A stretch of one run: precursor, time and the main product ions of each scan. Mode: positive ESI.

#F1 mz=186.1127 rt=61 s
114.9853 ... 105, 116.9100 ... 191, 123.9926 ... 220, 124.9913 ... 307, 125.9903 ... 193, 133.9973 ... 200, 134.9196 ... 166, 136.9219 ... 139, 137.9311 ... 169, 138.9160 ... 177, 144.9883 ... 486, 145.9881 ... 258, 146.9857 ... 128, 150.9501 ... 101, 150.9731 ... 114, 151.9418 ... 123, 152.9534 ... 152, 153.9594 ... 722, 154.9447 ... 116, 154.9943 ... 1000, 155.9549 ... 339, 155.9910 ... 445, 166.9427 ... 107, 167.9380 ... 249, 169.9348 ... 180, 171.9126 ... 103, 176.9752 ... 136, 182.9447 ... 174

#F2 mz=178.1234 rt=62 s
97.9932 ... 184, 98.9932 ... 48, 101.0043 ... 215, 107.0004 ... 174, 116.0048 ... 580, 117.0019 ... 156, 118.0004 ... 48, 125.0111 ... 101, 135.0783 ... 132, 136.0871 ... 82, 137.0007 ... 157, 138.0011 ... 48, 138.9960 ... 48, 146.0061 ... 278, 147.0045 ... 207, 149.0987 ... 105, 150.0005 ... 46, 161.0834 ... 85, 163.0976 ... 45, 176.1036 ... 93, 178.1229 ... 1000

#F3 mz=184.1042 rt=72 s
99.0434 ... 70, 105.9837 ... 92, 114.9877 ... 144, 115.9803 ... 56, 116.9092 ... 138, 123.9913 ... 382, 124.9913 ... 120, 125.0612 ... 132, 132.9960 ... 76, 134.9195 ... 282, 137.0972 ... 118, 144.9876 ... 1000, 145.9883 ... 51, 146.9824 ... 46, 147.0759 ... 44, 150.9496 ... 107, 152.9297 ... 108, 153.9927 ... 126, 155.9873 ... 56, 165.0882 ... 115, 166.0910 ... 50, 167.9535 ... 191, 168.9620 ... 93

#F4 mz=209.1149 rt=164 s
120.0802 ... 191, 130.1225 ... 1000, 131.1255 ... 125, 154.0747 ... 33, 162.0897 ... 57, 166.0849 ... 106, 207.1398 ... 46, 209.1151 ... 348

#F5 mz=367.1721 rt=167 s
98.0614 ... 83, 121.0653 ... 91, 121.0982 ... 87, 133.1026 ... 69, 151.0766 ... 114, 158.1072 ... 74, 163.1102 ... 82, 169.0806 ... 76, 170.1063 ... 87, 171.0817 ... 82, 185.1143 ... 149, 191.1057 ... 74, 197.1156 ... 191, 199.1119 ... 71, 204.1052 ... 80, 206.1202 ... 106, 207.1363 ... 87, 223.1226 ... 122, 231.1405 ... 101, 249.1420 ... 89, 256.1689 ... 73, 273.1471 ... 81, 281.1229 ... 69, 349.1687 ... 67, 351.1762 ... 83, 365.1179 ... 161, 365.2016 ... 66, 367.1723 ... 1000

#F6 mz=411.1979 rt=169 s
109.0987 ... 115, 116.0742 ... 95, 124.0857 ... 63, 135.0799 ... 86, 137.0592 ... 84, 151.0369 ... 102, 185.1138 ... 158, 189.1274 ... 87, 218.1230 ... 87, 219.0982 ... 82, 234.0812 ... 90, 247.1343 ... 66, 249.1141 ... 70, 251.1544 ... 65, 253.1043 ... 92, 261.1353 ... 155, 262.1376 ... 80, 265.0878 ... 125, 277.0887 ... 82, 288.1285 ... 77, 305.1593 ... 104, 335.1337 ... 90, 392.2157 ... 106, 394.2038 ... 95, 395.2086 ... 88, 409.1782 ... 136, 409.2190 ... 200, 411.1990 ... 1000

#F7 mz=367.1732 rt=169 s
109.1017 ... 35, 117.0702 ... 37, 121.1005 ... 25, 131.0843 ... 26, 145.1054 ... 29, 162.1262 ... 24, 165.0890 ... 27, 167.0699 ... 29, 173.1311 ... 31, 183.0661 ... 25, 185.1127 ... 33, 204.1040 ... 25, 204.1403 ... 31, 207.1393 ... 24, 213.1218 ... 28, 261.1315 ... 770, 262.1342 ... 70, 263.1320 ... 25, 272.1438 ... 36, 306.1538 ... 27, 308.1992 ... 31, 313.1830 ... 27, 347.1497 ... 24, 350.2126 ... 30, 364.2069 ... 32, 365.1586 ... 37, 365.1923 ... 36, 367.1730 ... 1000

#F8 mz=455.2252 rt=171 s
105.0686 ... 40, 121.0589 ... 35, 121.1005 ... 72, 123.0794 ... 24, 137.0589 ... 36, 151.0745 ... 26, 161.0950 ... 49, 169.0960 ... 43, 185.1175 ... 31, 191.1052 ... 23, 192.0710 ... 28, 193.0862 ... 40, 215.0774 ... 24, 237.1290 ... 35, 242.1089 ... 30, 247.0806 ... 28, 295.0840 ... 39, 305.1582 ... 52, 323.2041 ... 23, 343.1582 ... 23, 349.1840 ... 679, 350.1873 ... 115, 351.1907 ... 87, 394.0862 ... 30, 453.2183 ... 59, 453.2473 ... 85, 455.2243 ... 1000

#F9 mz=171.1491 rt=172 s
111.0434 ... 68, 115.0603 ... 41, 153.0890 ... 45, 171.1493 ... 1000

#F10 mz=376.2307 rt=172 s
121.0656 ... 49, 133.0675 ... 37, 138.0919 ... 36, 151.0739 ... 44, 159.0802 ... 46, 163.0721 ... 644, 164.0733 ... 74, 165.0875 ... 88, 176.1054 ... 39, 177.0886 ... 1000, 178.0894 ... 97, 193.0838 ... 42, 194.1026 ... 76, 195.1225 ... 60, 206.1175 ... 61, 207.0994 ... 701, 208.1008 ... 62, 239.1251 ... 177, 253.1409 ... 43, 269.1356 ... 329, 270.1361 ... 116, 283.1517 ... 474, 284.1524 ... 115, 315.1773 ... 53, 345.1885 ... 53, 361.1769 ... 45, 374.2318 ... 161, 376.2320 ... 101

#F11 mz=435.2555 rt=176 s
107.0498 ... 45, 107.0815 ... 52, 129.0662 ... 57, 147.1190 ... 46, 151.0775 ... 44, 159.0795 ... 37, 161.0971 ... 39, 173.1322 ... 40, 176.1062 ... 85, 177.0859 ... 75, 207.1370 ... 62, 219.1389 ... 43, 223.0949 ... 39, 233.1199 ... 38, 261.1067 ... 43, 272.1277 ... 50, 273.1238 ... 40, 283.1479 ... 44, 307.1961 ... 48, 319.1549 ... 43, 343.1758 ... 51, 396.1664 ... 43, 399.2518 ... 43, 415.2198 ... 38, 417.2183 ... 45, 433.2181 ... 101, 433.2625 ... 45, 435.2561 ... 1000

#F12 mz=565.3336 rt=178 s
95.0877 ... 80, 109.1005 ... 86, 127.1243 ... 84, 138.0938 ... 57, 149.0936 ... 76, 155.1164 ... 57, 167.0696 ... 62, 177.1014 ... 63, 183.1109 ... 80, 190.1213 ... 63, 233.1332 ... 71, 250.1471 ... 59, 261.1136 ... 74, 265.0804 ... 59, 265.1355 ... 78, 280.1425 ... 74, 286.1407 ... 1000, 287.1429 ... 209, 288.1503 ... 78, 291.1141 ... 57, 293.1771 ... 58, 301.1519 ... 812, 302.1555 ... 149, 545.3102 ... 94, 546.3045 ... 87, 547.3334 ... 105, 548.3243 ... 65, 563.3213 ... 95

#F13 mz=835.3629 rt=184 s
172.1118 ... 121, 173.1110 ... 36, 184.0399 ... 37, 211.0171 ... 37, 231.0590 ... 83, 235.0929 ... 58, 279.0791 ... 223, 280.0784 ... 51, 285.1047 ... 185, 286.1066 ... 45, 296.1085 ... 80, 297.1021 ... 43, 302.1327 ... 292, 303.1353 ... 105, 393.1593 ... 274, 394.1636 ... 54, 413.2126 ... 73, 415.2164 ... 155, 416.2238 ... 38, 417.2212 ... 47, 443.2174 ... 64, 466.3182 ... 36, 488.2998 ... 53, 625.2259 ... 62, 651.2040 ... 52, 652.2006 ... 41, 710.3058 ... 44, 835.3643 ... 1000

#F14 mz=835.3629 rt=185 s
172.1099 ... 97, 183.1505 ... 78, 231.0602 ... 128, 235.0907 ... 54, 279.0792 ... 316, 281.0661 ... 49, 285.1054 ... 212, 286.1111 ... 72, 296.1062 ... 93, 302.1325 ... 307, 303.1339 ... 93, 349.1711 ... 74, 379.1765 ... 46, 381.1809 ... 70, 393.1596 ... 373, 394.1591 ... 151, 415.2153 ... 236, 416.2150 ... 80, 417.2196 ... 54, 419.1979 ... 51, 441.0746 ... 46, 443.2223 ... 430, 444.2252 ... 124, 445.2142 ... 51, 625.2227 ... 57, 651.2086 ... 46, 807.3690 ... 52, 835.3635 ... 1000

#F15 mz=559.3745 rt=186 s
109.0982 ... 27, 123.0806 ... 23, 137.0673 ... 57, 147.0803 ... 43, 149.0951 ... 23, 151.0746 ... 38, 153.0926 ... 24, 165.0967 ... 45, 167.1047 ... 25, 177.0885 ... 43, 179.1050 ... 35, 201.1642 ... 36, 213.0899 ... 27, 213.1182 ... 23, 281.2299 ... 43, 303.1556 ... 24, 313.1731 ... 31, 359.1862 ... 38, 451.2133 ... 25, 523.3600 ... 67, 524.3619 ... 31, 541.3633 ... 433, 542.3624 ... 184, 543.3621 ... 27, 557.2619 ... 30, 557.3743 ... 34, 559.3751 ... 1000

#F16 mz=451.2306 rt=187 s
152.0673 ... 44, 171.1206 ... 30, 173.1313 ... 37, 177.0887 ... 1000, 178.0911 ... 69, 193.1193 ... 36, 195.1009 ... 55, 199.0974 ... 38, 207.1006 ... 218, 208.1017 ... 78, 209.1064 ... 36, 223.1403 ... 37, 253.1410 ... 90, 254.1149 ... 37, 259.1143 ... 48, 267.1189 ... 53, 268.1229 ... 39, 283.1520 ... 544, 329.1901 ... 59, 343.1672 ... 37, 359.2044 ... 276, 360.2086 ... 51, 371.1806 ... 37, 377.2143 ... 43, 419.2166 ... 39, 435.2351 ... 36, 449.2457 ... 86, 451.2303 ... 340

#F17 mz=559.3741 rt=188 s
147.0812 ... 93, 149.0968 ... 57, 165.0975 ... 56, 174.0943 ... 99, 175.0722 ... 99, 190.1378 ... 82, 205.1164 ... 89, 209.1196 ... 70, 231.1362 ... 100, 239.1064 ... 61, 257.1147 ... 56, 257.1704 ... 86, 288.1638 ... 82, 337.2002 ... 57, 541.3588 ... 180, 542.3594 ... 81, 556.3630 ... 73, 557.3170 ... 59, 559.3717 ... 1000

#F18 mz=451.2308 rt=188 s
177.0887 ... 1000, 178.0899 ... 98, 193.1210 ... 49, 207.0990 ... 276, 208.1018 ... 66, 237.1071 ... 51, 253.1414 ... 96, 254.1397 ... 31, 283.1510 ... 525, 284.1565 ... 75, 313.1604 ... 35, 329.1946 ... 74, 359.2041 ... 289, 449.2180 ... 31, 449.2446 ... 34, 451.2310 ... 104

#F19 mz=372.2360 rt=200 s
105.0707 ... 71, 123.0479 ... 60, 131.0831 ... 68, 143.0868 ... 67, 145.0966 ... 59, 157.0978 ... 41, 160.0941 ... 39, 161.0977 ... 76, 163.1095 ... 42, 235.1548 ... 46, 241.0800 ... 98, 275.1679 ... 40, 291.1839 ... 88, 311.1984 ... 68, 356.2204 ... 99, 357.2229 ... 47, 372.2367 ... 1000

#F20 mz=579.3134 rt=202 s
110.0980 ... 64, 127.1218 ... 118, 138.0910 ... 107, 155.1164 ... 180, 177.0901 ... 50, 183.1147 ... 150, 252.1708 ... 77, 259.1316 ... 91, 280.1985 ... 49, 281.1098 ... 76, 324.1925 ... 57, 337.1049 ... 58, 352.1864 ... 238, 353.1918 ... 87, 387.2489 ... 47, 491.3134 ... 86, 504.2755 ... 48, 534.2900 ... 120, 562.2906 ... 75, 563.2945 ... 101, 576.3069 ... 59, 577.2829 ... 57, 577.3398 ... 65, 579.3125 ... 1000

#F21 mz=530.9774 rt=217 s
99.0440 ... 52, 105.0694 ... 232, 106.0730 ... 43, 112.0389 ... 46, 119.0878 ... 42, 122.0954 ... 120, 123.0990 ... 33, 164.1058 ... 92, 189.1398 ... 60, 190.1227 ... 490, 191.1250 ... 78, 193.1236 ... 43, 233.1292 ... 1000, 234.1317 ... 237, 245.1892 ... 40, 262.8659 ... 43, 264.8675 ... 104, 266.8631 ... 58, 345.0777 ... 51, 376.2171 ... 38, 404.2070 ... 291, 405.2068 ... 60

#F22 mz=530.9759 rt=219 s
99.0426 ... 124, 105.0704 ... 365, 122.0939 ... 128, 163.1147 ... 45, 164.1099 ... 97, 165.0952 ... 79, 169.1057 ... 103, 190.1225 ... 498, 191.1214 ... 92, 208.0696 ... 45, 213.1123 ... 55, 231.0960 ... 54, 233.1285 ... 1000, 233.1730 ... 59, 234.1343 ... 96, 264.8691 ... 155, 266.8653 ... 53, 291.1256 ... 47, 376.2261 ... 62, 385.1318 ... 47, 398.0735 ... 54, 399.0708 ... 76, 404.2031 ... 249, 405.2073 ... 57, 486.6590 ... 49, 528.3219 ... 95, 529.2721 ... 68, 529.3411 ... 58

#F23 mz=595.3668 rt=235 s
135.0800 ... 73, 149.1001 ... 50, 173.1330 ... 83, 198.1851 ... 82, 297.1398 ... 70, 355.1886 ... 117, 356.2041 ... 46, 551.3748 ... 151, 552.3663 ... 64, 595.3665 ... 1000

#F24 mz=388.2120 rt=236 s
136.9712 ... 36, 173.0783 ... 123, 187.1077 ... 61, 192.0757 ... 33, 199.0925 ... 68, 216.1426 ... 52, 217.1174 ... 39, 388.2122 ... 1000

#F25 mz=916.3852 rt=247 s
172.1123 ... 412, 173.1154 ... 152, 200.0872 ... 81, 231.0594 ... 150, 261.0729 ... 70, 285.1075 ... 119, 292.0404 ... 72, 302.1318 ... 229, 303.1278 ... 110, 332.1092 ... 112, 333.1093 ... 73, 360.1024 ... 614, 361.1041 ... 216, 377.1207 ... 206, 410.1621 ... 70, 416.2219 ... 89, 437.1961 ... 72, 474.1794 ... 317, 475.1820 ... 216, 476.1778 ... 69, 559.1789 ... 70, 576.2270 ... 258, 587.2751 ... 71, 793.3307 ... 80, 873.4004 ... 89, 888.3959 ... 116, 889.3810 ... 139, 916.3848 ... 1000

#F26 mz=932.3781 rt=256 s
172.1112 ... 256, 183.1461 ... 82, 184.0414 ... 97, 231.0573 ... 121, 278.0938 ... 318, 279.0885 ... 96, 285.1063 ... 795, 286.1110 ... 184, 295.1232 ... 188, 296.1047 ... 76, 302.1312 ... 490, 303.1346 ... 76, 312.1248 ... 89, 321.0842 ... 78, 346.1570 ... 123, 392.1750 ... 452, 393.1757 ... 77, 460.2332 ... 157, 495.2102 ... 78, 513.2164 ... 685, 514.2193 ... 240, 807.3242 ... 70, 808.3262 ... 66, 904.3851 ... 109, 905.3870 ... 97, 915.3856 ... 91, 930.3660 ... 377, 932.3766 ... 1000

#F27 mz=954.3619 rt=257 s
392.1825 ... 54, 414.1567 ... 161, 513.2104 ... 93, 535.2000 ... 56, 743.2731 ... 46, 932.3773 ... 82, 933.3954 ... 77, 952.3582 ... 155, 954.3592 ... 1000

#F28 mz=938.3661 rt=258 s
166.0321 ... 112, 172.1117 ... 171, 173.1167 ... 133, 188.1424 ... 131, 278.0959 ... 133, 279.0969 ... 114, 280.0923 ... 135, 285.1067 ... 367, 286.1094 ... 230, 287.1042 ... 144, 302.1321 ... 431, 303.1361 ... 171, 304.1260 ... 166, 392.1778 ... 181, 393.1779 ... 201, 394.1759 ... 120, 495.2026 ... 93, 513.2167 ... 258, 514.2224 ... 259, 515.2196 ... 219, 516.2242 ... 100, 906.3824 ... 92, 932.3823 ... 92, 933.3810 ... 308, 934.3821 ... 1000, 935.3829 ... 545, 936.3846 ... 120, 938.3626 ... 118

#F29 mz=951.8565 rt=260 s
278.0948 ... 96, 295.1194 ... 95, 302.1411 ... 144, 392.1762 ... 540, 393.1772 ... 173, 394.1752 ... 109, 471.6687 ... 190, 485.6641 ... 695, 486.1696 ... 404, 486.6697 ... 339, 487.1653 ... 185, 513.2155 ... 305, 514.2214 ... 269, 904.3787 ... 88, 905.3911 ... 104, 906.4016 ... 126, 932.3818 ... 1000, 933.3808 ... 477, 933.5428 ... 91, 934.3828 ... 333, 936.3477 ... 109, 942.3093 ... 87, 951.8608 ... 214

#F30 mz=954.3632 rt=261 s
278.1001 ... 23, 279.0861 ... 18, 285.1065 ... 48, 302.1304 ... 34, 392.1767 ... 63, 414.1573 ... 132, 416.1587 ... 25, 471.6670 ... 62, 472.1746 ... 21, 485.6665 ... 128, 486.1711 ... 51, 486.6692 ... 39, 487.1659 ... 33, 487.6630 ... 18, 513.2156 ... 69, 514.2202 ... 20, 523.1733 ... 18, 535.2009 ... 56, 563.1988 ... 18, 743.2779 ... 51, 855.3463 ... 17, 932.3860 ... 25, 933.3800 ... 53, 934.3782 ... 30, 936.3602 ... 17, 951.8484 ... 27, 952.3401 ... 39, 954.3636 ... 1000

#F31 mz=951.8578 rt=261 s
279.0987 ... 114, 285.1029 ... 95, 295.1208 ... 111, 302.1290 ... 166, 304.1260 ... 110, 392.1761 ... 629, 393.1761 ... 162, 394.1696 ... 147, 485.6664 ... 1000, 486.1695 ... 960, 486.6702 ... 359, 487.1643 ... 82, 487.6685 ... 234, 493.6559 ... 81, 513.2173 ... 509, 514.2166 ... 198, 541.2111 ... 102, 542.2430 ... 91, 821.3267 ... 147, 887.3969 ... 82, 904.3873 ... 156, 932.3818 ... 946, 933.3849 ... 847, 934.3862 ... 188, 936.3482 ... 88, 951.8524 ... 459

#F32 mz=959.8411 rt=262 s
392.1709 ... 137, 493.6569 ... 99, 513.2282 ... 61, 932.3965 ... 61, 954.3713 ... 146, 955.3676 ... 723, 956.3680 ... 1000, 956.8469 ... 60, 957.3661 ... 490

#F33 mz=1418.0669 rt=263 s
392.1763 ... 106, 486.1763 ... 64, 513.2169 ... 53, 541.2037 ... 80, 931.3451 ... 47, 932.3782 ... 644, 933.3794 ... 267, 934.3881 ... 213, 935.3724 ... 87, 937.3441 ... 40, 951.3564 ... 60, 951.8633 ... 52, 952.3570 ... 45, 954.3599 ... 1000, 955.3622 ... 493, 956.3635 ... 175, 957.3564 ... 48

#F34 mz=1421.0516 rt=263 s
392.1729 ... 78, 513.2159 ... 47, 932.3795 ... 571, 933.3791 ... 291, 934.3759 ... 173, 935.3717 ... 116, 936.3840 ... 70, 951.8677 ... 44, 952.3301 ... 71, 954.3599 ... 1000, 955.3629 ... 376, 956.3636 ... 303, 957.3637 ... 77, 959.8317 ... 45

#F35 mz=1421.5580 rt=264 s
392.1748 ... 103, 485.6736 ... 52, 513.2133 ... 71, 930.3666 ... 48, 932.3770 ... 620, 933.3815 ... 302, 934.3748 ... 198, 935.3779 ... 70, 936.3735 ... 53, 951.8623 ... 85, 952.3510 ... 49, 952.8302 ... 45, 953.3238 ... 42, 954.3607 ... 1000, 954.4822 ... 81, 955.0533 ... 73, 955.3677 ... 404, 956.3571 ... 227, 957.3646 ... 92, 958.3630 ... 77, 959.3436 ... 45

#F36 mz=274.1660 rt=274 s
105.0682 ... 53, 110.0953 ... 159, 126.1262 ... 62, 127.1221 ... 52, 138.0915 ... 184, 139.0889 ... 43, 153.1033 ... 97, 155.1174 ... 93, 157.1035 ... 41, 159.1226 ... 43, 167.1150 ... 52, 181.0927 ... 71, 182.1029 ... 51, 183.1117 ... 165, 196.1368 ... 53, 198.1821 ... 57, 209.0929 ... 55, 210.1360 ... 96, 232.1655 ... 74, 238.1536 ... 48, 246.1688 ... 174, 247.1788 ... 86, 252.1703 ... 53, 253.1710 ... 62, 254.1864 ... 61, 260.1666 ... 132, 265.1603 ... 116, 274.1653 ... 1000

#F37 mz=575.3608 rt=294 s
149.0942 ... 51, 231.1369 ... 36, 291.1925 ... 1000, 292.1952 ... 107, 307.1552 ... 42, 309.2013 ... 141, 325.1665 ... 96, 326.1864 ... 41, 343.1808 ... 46, 575.3585 ... 40

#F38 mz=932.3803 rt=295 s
172.1121 ... 323, 173.1149 ... 58, 184.0410 ... 84, 188.1441 ... 96, 200.1032 ... 62, 231.0573 ... 136, 278.0959 ... 202, 285.1063 ... 613, 286.1074 ... 114, 287.1116 ... 64, 295.1231 ... 155, 302.1315 ... 557, 304.1222 ... 55, 392.1759 ... 433, 392.2285 ... 67, 393.1793 ... 159, 394.1897 ... 61, 415.1892 ... 48, 513.2162 ... 490, 514.2220 ... 191, 515.2139 ... 85, 660.3799 ... 53, 668.2613 ... 53, 807.3326 ... 76, 808.3191 ... 46, 904.4058 ... 151, 905.3820 ... 112, 932.3771 ... 1000

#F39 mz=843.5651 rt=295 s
307.1588 ... 119, 308.1594 ... 51, 313.1743 ... 88, 325.1669 ... 247, 326.1698 ... 72, 343.1812 ... 504, 344.1799 ... 130, 361.1462 ... 97, 575.3623 ... 1000, 576.3643 ... 301, 577.3588 ... 81

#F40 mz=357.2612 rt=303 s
105.0689 ... 56, 107.0913 ... 50, 137.0581 ... 131, 186.0332 ... 45, 229.1908 ... 49, 245.2256 ... 90, 270.1606 ... 79, 277.1786 ... 115, 355.2851 ... 51, 357.2605 ... 1000

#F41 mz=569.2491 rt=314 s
109.0621 ... 56, 119.0842 ... 52, 147.0892 ... 52, 237.1211 ... 64, 254.0997 ... 100, 268.1141 ... 58, 336.2468 ... 66, 337.1017 ... 76, 338.1157 ... 71, 347.1883 ... 71, 351.1709 ... 84, 367.1609 ... 55, 391.1996 ... 62, 395.2046 ... 65, 423.2284 ... 92, 424.2186 ... 52, 425.2200 ... 57, 465.2007 ... 56, 493.2376 ... 84, 495.2206 ... 63, 509.2036 ... 75, 537.2258 ... 164, 538.2346 ... 65, 539.2191 ... 59, 567.2759 ... 64, 569.2482 ... 1000

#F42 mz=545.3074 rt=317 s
126.1268 ... 46, 127.1210 ... 56, 129.0636 ... 41, 138.0879 ... 81, 164.0715 ... 121, 165.1052 ... 31, 166.0869 ... 31, 181.0971 ... 34, 182.0828 ... 166, 183.0845 ... 56, 192.1468 ... 57, 207.0802 ... 31, 209.0964 ... 38, 209.1730 ... 46, 222.1267 ... 58, 225.0925 ... 69, 234.1616 ... 44, 235.1435 ... 540, 236.1445 ... 103, 252.1724 ... 69, 278.1490 ... 83, 278.1913 ... 30, 279.1519 ... 46, 292.1293 ... 34, 363.2009 ... 55, 434.2767 ... 46, 462.2600 ... 60, 545.3062 ... 1000

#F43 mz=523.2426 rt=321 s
240.0887 ... 58, 487.2513 ... 37, 493.2281 ... 49, 494.2401 ... 71, 495.2365 ... 58, 523.2431 ... 1000

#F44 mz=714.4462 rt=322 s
199.0966 ... 70, 207.1187 ... 81, 291.1975 ... 74, 362.1829 ... 65, 402.2727 ... 61, 712.3241 ... 70, 714.4478 ... 1000

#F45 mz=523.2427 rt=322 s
119.0878 ... 32, 131.0839 ... 29, 254.0979 ... 32, 307.1496 ... 43, 369.2015 ... 31, 488.3468 ... 51, 493.2344 ... 55, 494.2315 ... 36, 495.2336 ... 52, 521.4201 ... 54, 523.2429 ... 1000

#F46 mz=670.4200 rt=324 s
171.0629 ... 24, 199.0926 ... 24, 336.2561 ... 44, 339.1979 ... 27, 667.4451 ... 34, 668.2609 ... 22, 670.4204 ... 1000

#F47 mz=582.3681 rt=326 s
127.0360 ... 27, 155.0662 ... 43, 171.0634 ... 49, 186.0832 ... 36, 199.0936 ... 25, 215.0912 ... 29, 259.1158 ... 22, 285.2390 ... 20, 315.1971 ... 19, 331.1732 ... 18, 347.1655 ... 18, 434.2342 ... 27, 469.2372 ... 20, 566.4219 ... 32, 579.4199 ... 18, 580.6373 ... 18, 582.3690 ... 1000

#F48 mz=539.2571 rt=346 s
287.1523 ... 39, 321.1651 ... 37, 323.1398 ... 39, 507.2490 ... 57, 509.2483 ... 38, 537.2577 ... 1000, 537.3401 ... 296, 539.2559 ... 531

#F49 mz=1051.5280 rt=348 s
537.2593 ... 1000, 538.2626 ... 274, 539.2576 ... 287, 540.2593 ... 81

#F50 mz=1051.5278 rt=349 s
537.2595 ... 1000, 538.2618 ... 345, 539.2581 ... 313, 540.2590 ... 87

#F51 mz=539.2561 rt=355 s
507.2464 ... 96, 537.2580 ... 1000, 537.3374 ... 367, 539.2585 ... 450

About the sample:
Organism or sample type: Cyanobacteria
Acquired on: maXis
Study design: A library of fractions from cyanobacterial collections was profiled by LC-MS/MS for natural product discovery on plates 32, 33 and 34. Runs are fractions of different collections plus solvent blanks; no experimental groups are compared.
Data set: Cyanobacteria Plate 32 33 34
Keywords: cyanobacterial extracts
